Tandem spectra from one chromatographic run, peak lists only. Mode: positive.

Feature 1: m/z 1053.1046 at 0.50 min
strong (>30%): 922.0090
medium (5-30%): 121.0613 132.0979 157.1539 175.1119 220.0345 226.0615 242.0027 314.0981 325.0650 661.9080 922.2495 923.0115 923.1251

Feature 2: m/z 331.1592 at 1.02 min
strong (>30%): 120.0770
medium (5-30%): 79.0475 84.0778 103.0506 121.0748 139.0794 149.0577 152.9827 166.0847 169.0957 176.0341 225.0625 233.0870 249.0988

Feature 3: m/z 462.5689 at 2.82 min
strong (>30%): 101.0680 110.0674 155.0785 382.1809 442.2382
medium (5-30%): 127.0820 129.0618 251.1121 282.1173 329.1913 410.1749 414.2408 438.2229 452.1929

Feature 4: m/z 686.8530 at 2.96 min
strong (>30%): 155.0800 286.1387 527.2463
medium (5-30%): 189.0849 249.0803 290.1063 343.1606 535.7692 574.2946 583.8112 584.2667 592.8518 621.6946 676.3379

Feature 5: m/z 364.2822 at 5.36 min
strong (>30%): 233.1866
medium (5-30%): 107.0441 110.0911 145.0429 173.8725 180.9901 190.0221 203.0494 217.1601 234.1906 248.9575 250.9784 281.1089 305.1293

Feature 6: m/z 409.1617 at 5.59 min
strong (>30%): 409.1590
medium (5-30%): 104.1008 107.0524 121.0935 147.1094 154.9932 176.8897 202.1045 202.1384 209.1080 224.0826 231.2090 332.8528 335.1452

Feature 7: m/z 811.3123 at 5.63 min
strong (>30%): 425.1325 426.1373
medium (5-30%): 114.1093 120.0719 161.0154 184.0700 202.1413 356.1544 395.8012 424.8056 427.1385 519.2254 524.3658 755.7759

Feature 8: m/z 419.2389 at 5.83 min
strong (>30%): 419.2384
medium (5-30%): 81.0646 91.0508 108.0502 112.0459 151.0047 164.1431 189.0970 202.1123 208.2091 212.9516 228.0638 269.1922 326.1479

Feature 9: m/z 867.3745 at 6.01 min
strong (>30%): 453.1663 454.1699
medium (5-30%): 455.1666
weak (<5%): 100.9427 148.9624 159.1768 226.9519 241.8825 426.0649 437.1917 454.2280 455.2082 456.1637 599.0154

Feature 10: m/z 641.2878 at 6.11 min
strong (>30%): 233.0728 300.1075 367.1446 434.1806 434.6885
medium (5-30%): 166.0320 225.1255 230.1346 242.0815 301.1122 368.1503 415.2060 437.1918 439.2231

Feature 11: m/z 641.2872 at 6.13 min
strong (>30%): 233.0725 300.1086 367.1457 434.1858 434.6846
medium (5-30%): 119.0829 166.0342 171.8964 186.0694 245.0817 301.1122 368.1508 369.1346 435.1873

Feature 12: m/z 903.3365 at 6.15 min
strong (>30%): 487.1609 489.1340 491.1300
medium (5-30%): 119.0820 120.0892 395.2670 415.2058 438.1901 471.1680 490.1379 490.2909 492.1273 493.2047 507.1432

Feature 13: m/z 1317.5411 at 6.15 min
strong (>30%): 489.1336 491.1312 903.3376
medium (5-30%): 437.1862 473.0751 490.1332 493.7346 495.1416 741.0480 867.3564 868.3699 904.3405 904.4524 905.3486

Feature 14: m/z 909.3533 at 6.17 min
strong (>30%): 437.1916 438.1974
medium (5-30%): 376.6586 453.1591 466.8349 489.1184 490.1302 492.1330 493.1384 495.1512 499.1604 527.1548 598.0997 854.9459

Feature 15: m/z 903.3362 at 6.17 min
strong (>30%): 489.1330 490.1367 491.1333
medium (5-30%): 185.0078 240.1290 259.0608 283.9491 344.0875 437.1845 487.1686 489.4503 490.2467 494.3090 796.1744

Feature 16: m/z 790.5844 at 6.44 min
strong (>30%): 184.0704
medium (5-30%): 99.0737 117.0844 146.9791 175.1275 185.0753 227.1761 249.0767 323.2035 437.1850 457.1909 605.5569 606.5549 641.3258

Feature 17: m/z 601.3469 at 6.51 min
strong (>30%): 323.1586
medium (5-30%): 99.0758 104.1018 282.8018 295.1118 300.3462 322.2679 324.1616 324.2824 325.1709 483.2432 483.3549 542.3225 558.2813

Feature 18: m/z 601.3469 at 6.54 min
strong (>30%): 323.1608 483.2411
medium (5-30%): 96.9150 104.1036 110.0038 125.0858 146.9770 322.2695 324.1635 338.2719 439.2176 484.2531 499.2016 542.3314

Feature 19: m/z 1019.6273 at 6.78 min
strong (>30%): 104.1052 496.3403 497.3417 518.3199 522.3556
medium (5-30%): 184.0677 437.1973 497.4118 498.3293 523.3737 545.3318 593.1708 728.1175 1017.6993

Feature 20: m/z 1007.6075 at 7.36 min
strong (>30%): 524.3701 525.3676 526.2877
medium (5-30%): 143.8270 184.0724 341.3041 469.7736 482.3312 504.2984 505.3029 524.4613 526.4117 527.2880 685.4409

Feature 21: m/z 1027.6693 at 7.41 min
strong (>30%): 546.3501 547.3575
medium (5-30%): 104.1000 184.0683 342.0224 364.2738 487.2545 487.2840 524.3644 545.8774 547.4225 548.3684 549.2686 726.5633

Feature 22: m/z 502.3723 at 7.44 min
strong (>30%): 247.2034 461.2629
medium (5-30%): 121.0611 133.0804 147.1118 152.0031 184.0655 194.9966 209.1080 292.2316 341.3014 443.2469 459.1783 462.2706

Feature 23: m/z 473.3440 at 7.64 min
strong (>30%): 473.3443
medium (5-30%): 91.0509 131.0630 151.0269 156.9995 202.8542 213.0718 239.1045 287.1003 290.2009 293.1865 334.6870 449.2520 464.5146

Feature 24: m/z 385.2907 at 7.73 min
strong (>30%): 324.3250 385.2929
medium (5-30%): 96.0888 107.0422 121.0979 125.0578 153.0498 162.0740 203.9684 209.0477 281.1327 287.0194 325.3251 365.2645

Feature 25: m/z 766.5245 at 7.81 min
strong (>30%): 184.0692 467.3770 468.3752 507.4001 589.4811 625.5330 627.5341
medium (5-30%): 185.0735 407.3094 437.1862 571.4694 590.4743 628.5382 763.6109

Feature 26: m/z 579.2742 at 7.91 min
strong (>30%): 579.2727
medium (5-30%): 167.0337 171.0632 177.1142 206.0460 225.2262 296.7457 305.2298 362.2573 467.3114 562.2625 575.4213 576.4207 577.4163

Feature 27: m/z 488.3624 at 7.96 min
strong (>30%): 486.2925 488.3592
medium (5-30%): 80.9447 85.0247 124.0405 150.0900 165.9821 188.0215 189.0643 203.0863 218.1175 267.1966 284.0464 375.1620

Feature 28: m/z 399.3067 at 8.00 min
strong (>30%): 399.3061
medium (5-30%): 82.0593 105.0638 121.0563 121.0979 123.0682 124.9950 131.0766 184.0691 264.2665 276.0491 313.2073 366.4038 397.2696

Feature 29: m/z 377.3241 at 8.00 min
strong (>30%): 143.0825
medium (5-30%): 98.9808 124.0826 130.0702 145.1843 145.9542 146.0671 147.0876 167.0853 171.0712 182.0826 191.9894 262.2705 270.9533

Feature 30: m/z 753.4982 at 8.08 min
strong (>30%): 184.0701 388.2435 389.2483
medium (5-30%): 109.0962 152.1009 168.0732 183.8872 186.0691 276.1234 368.3494 377.2332 387.1892 397.2531 751.3049

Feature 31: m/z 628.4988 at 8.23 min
strong (>30%): 89.0559 133.0819 415.2475
medium (5-30%): 48.0758 132.0846 147.1190 177.1110 221.1404 296.1711 331.2214 371.2273 397.2419 503.2643 598.0321

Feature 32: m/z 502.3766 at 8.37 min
strong (>30%): 502.3765
medium (5-30%): 112.8891 124.9987 128.0645 139.0768 147.0561 156.0541 206.0374 211.1422 294.1658 305.1487 411.2702 458.3517 499.2908

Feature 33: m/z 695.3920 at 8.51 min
strong (>30%): 184.0695 695.3958
medium (5-30%): 93.0632 111.0863 185.0729 194.1108 218.1499 310.2731 333.2373 386.1902 388.2674 450.2173 532.3071 639.3291

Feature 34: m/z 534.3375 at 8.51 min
strong (>30%): 422.2147 534.3379
medium (5-30%): 117.0888 149.0155 151.0757 161.0557 184.0690 191.1200 222.1094 284.1906 332.2981 363.1779 422.1544 449.3277

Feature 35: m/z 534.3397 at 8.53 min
strong (>30%): 534.3408
medium (5-30%): 86.0915 101.0527 117.0525 119.0787 123.1126 187.9866 193.1154 195.0763 221.1112 222.1073 278.1776 422.2084 478.2791

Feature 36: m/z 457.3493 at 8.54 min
strong (>30%): 457.3497
medium (5-30%): 97.0972 103.0469 108.0795 112.9846 125.0947 133.0691 177.1584 242.1703 261.1231 303.9854 306.1277 338.8099 382.3467

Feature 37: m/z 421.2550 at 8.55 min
strong (>30%): 153.0509 184.0683 421.2531
medium (5-30%): 81.0665 86.0932 98.0909 127.1105 149.0229 152.8943 171.1360 264.2663 302.2337 309.1297 326.1125

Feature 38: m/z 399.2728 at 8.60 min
strong (>30%): 125.0572 153.0510
medium (5-30%): 79.0492 81.0646 94.0707 98.9807 119.0783 139.0370 161.1287 168.0966 177.1064 264.2645 310.3323 397.2891

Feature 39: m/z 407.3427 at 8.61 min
strong (>30%): 407.3383
medium (5-30%): 184.0717 195.1180 264.2653
weak (<5%): 86.0894 107.0833 113.0498 133.0911 155.1317 224.1628 265.2641 266.7417 307.1362 405.3042

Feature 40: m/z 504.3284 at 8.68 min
strong (>30%): 179.0644 197.0768 504.3232
medium (5-30%): 103.0526 105.0720 107.0826 161.0551 249.1090 254.1340 257.0998 332.1339 390.2004 392.2061 395.1679

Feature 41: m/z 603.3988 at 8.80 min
strong (>30%): 409.2679 603.3977
medium (5-30%): 177.1249 178.0920 191.1006 238.2075 239.1196 271.1396 292.1546 325.2121 329.3870 418.2897 543.4191 546.3922

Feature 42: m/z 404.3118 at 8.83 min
strong (>30%): 120.0756 124.9919 184.0718
medium (5-30%): 133.0940 182.1256 185.0713 237.1405 254.1911 262.2378 264.2641 265.0783 265.2675 283.0184 283.2624

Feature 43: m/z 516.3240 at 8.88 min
strong (>30%): 516.3259
medium (5-30%): 135.1103 149.0576 157.0937 181.8385 203.1226 205.1179 248.1230 249.0738 253.1019 266.1381 274.1590 404.2150 482.4116

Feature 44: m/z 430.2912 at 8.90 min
strong (>30%): 430.2934
medium (5-30%): 120.0733 147.1140 149.0573 166.0818 167.0641 179.0881 184.0700 194.9951 199.0916 225.0307 318.1627 324.1046 428.3399

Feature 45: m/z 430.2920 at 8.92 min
strong (>30%): 318.1638 430.2914
medium (5-30%): 95.0802 107.0839 120.0756 129.1312 149.0551 150.0854 195.0641 218.9377 227.0926 315.9403 319.1657 383.3051

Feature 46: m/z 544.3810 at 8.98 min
strong (>30%): 207.0628 225.0722
medium (5-30%): 133.0579 161.0556 164.8416 179.0627 189.0498 208.0684 226.0649 255.1305 264.1222 268.1883 431.2458 485.2765

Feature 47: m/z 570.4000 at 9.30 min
strong (>30%): 205.0808 251.0907
medium (5-30%): 107.0812 131.0493 146.0528 184.0682 189.0910 233.0788 239.1383 251.1897 252.0942 269.1013 292.1435 311.2885

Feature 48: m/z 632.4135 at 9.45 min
strong (>30%): 233.0768 251.0900 572.3939 632.4122
medium (5-30%): 104.1029 205.0831 211.0948 252.0945 293.1692 308.1497 312.1530 325.1687 575.3480 630.4025

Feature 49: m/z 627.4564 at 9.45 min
strong (>30%): 266.1382 308.1459 309.1523
medium (5-30%): 216.1364 234.1506 244.1284 251.0884 280.1505 290.1364 306.1362 364.2114 456.2912 463.2944 625.4059

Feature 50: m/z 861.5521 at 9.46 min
strong (>30%): 184.0703 415.1750 416.1751 471.2370 527.3008 528.3035 563.2220
medium (5-30%): 219.1730 415.0208 564.2227 581.2408 582.2468 619.2946 637.2944

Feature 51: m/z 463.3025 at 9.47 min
strong (>30%): 351.1752 463.3020
medium (5-30%): 45.0188 90.9731 92.0514 109.0640 141.0532 142.0587 182.0456 194.9927 213.1115 352.1724 407.2267 408.2450

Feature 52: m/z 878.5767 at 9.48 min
strong (>30%): 184.0690 415.1715 471.2455 619.2751 637.2995
medium (5-30%): 117.1426 177.0873 265.9862 283.9969 527.2994 528.3008 563.2296 583.3538 675.3420

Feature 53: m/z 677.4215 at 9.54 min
strong (>30%): 496.2694 607.3871 663.4598 677.4207
medium (5-30%): 235.0895 292.3026 353.1515 495.2679 505.2783 551.3223 616.3776 617.3950 664.4365 674.4554

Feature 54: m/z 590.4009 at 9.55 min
strong (>30%): 478.2782 590.4021
medium (5-30%): 221.2259 247.1103 249.1049 255.0862 281.2222 298.1619 309.0799 346.2703 366.1469 419.2411 523.4778 588.5471

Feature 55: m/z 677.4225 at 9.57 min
strong (>30%): 551.3262 677.4224
medium (5-30%): 264.2640 280.0823 311.1492 495.2658 505.2762 534.4202 607.3903 608.3896 617.3908 663.4531 674.4656 675.4536

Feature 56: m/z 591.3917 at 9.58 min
strong (>30%): 591.3899
medium (5-30%): 101.0705 135.0692 184.0732 192.0115 233.1872 235.2622 416.3866 478.2821 479.2644 480.2565 515.2106 588.5455 588.5995

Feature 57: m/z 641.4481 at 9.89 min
strong (>30%): 235.1264 263.1252 264.2632 281.1369 477.3181 478.3252 641.4515
medium (5-30%): 179.1283 252.2647 265.2671 317.1802 318.1863 417.3038 572.3976

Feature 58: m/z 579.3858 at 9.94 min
strong (>30%): 577.3698 579.3837
medium (5-30%): 116.0649 192.9934 197.0773 215.1215 240.1168 281.1724 294.1356 368.2416 466.2384 467.2645 468.2623 468.3040

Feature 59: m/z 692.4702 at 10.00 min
strong (>30%): 632.4454 692.4674
medium (5-30%): 184.0710 205.0887 228.0835 284.1502 285.1501 390.2647 498.3389 551.5146 610.4673 633.4482 689.5131 690.4930

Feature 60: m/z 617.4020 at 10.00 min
strong (>30%): 505.2799 617.4019
medium (5-30%): 85.0596 101.0645 201.1618 208.1119 223.0781 301.1115 377.1764 393.1520 412.2676 506.2761 615.4689 615.5764

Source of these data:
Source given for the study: Homo sapiens
Mass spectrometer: maXis
Preparation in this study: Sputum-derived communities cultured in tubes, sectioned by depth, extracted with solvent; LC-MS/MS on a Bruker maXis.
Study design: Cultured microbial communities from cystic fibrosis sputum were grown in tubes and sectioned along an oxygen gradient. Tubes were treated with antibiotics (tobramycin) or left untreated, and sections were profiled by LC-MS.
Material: sputum culture section
Project: 3D WinCF Tubes
